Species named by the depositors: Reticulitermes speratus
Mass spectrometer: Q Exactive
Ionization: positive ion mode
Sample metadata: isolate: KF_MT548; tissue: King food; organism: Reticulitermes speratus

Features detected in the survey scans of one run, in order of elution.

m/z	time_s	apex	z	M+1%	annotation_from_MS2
387.180	161	4.2e6	1	23
328.915	161	1.1e6	-	-
304.220	161	8.0e5	-	-
332.959	161	4.7e5	1	10
305.216	161	3.5e5	1	12
287.888	161	3.3e5	-	-
404.816	161	3.1e5	-	-
271.917	161	1.9e5	-	-
285.206	161	1.8e5	-	-
326.920	161	1.7e5	-	-
267.123	161	1.7e5	-	-
253.180	161	1.5e5	-	-	C15H25O3+
304.303	161	1.4e5	-	-
347.946	161	1.4e5	-	-
425.136	161	1.3e5	-	-
224.128	161	1.2e5	-	-
234.134	163	2.6e5	1	14	C10H20NO5+
304.267	165	4.2e5	1	17
466.176	165	4.2e5	1	22
237.185	165	1.5e5	-	-
320.243	167	1.4e6	1	18	C16H34NO5+
304.263	167	3.0e5	1	23
436.317	167	2.7e5	1	23
318.228	167	2.5e5	1	18	C16H32NO5+
393.286	169	8.9e6	1	23
376.259	169	2.1e6	1	22
304.214	169	4.9e5	-	-
304.192	175	1.4e5	-	-
332.911	175	1.2e5	-	-
336.909	175	1.2e5	-	-
304.230	181	3.8e5	-	-
237.091	181	1.2e5	-	-
236.141	185	1.6e5	-	-
304.199	189	1.5e5	-	-
304.303	189	1.4e5	-	-
304.234	191	2.7e5	-	-
328.915	193	9.5e5	-	-
360.991	193	7.0e5	1	14
404.816	193	3.0e5	-	-
287.888	193	2.6e5	-	-
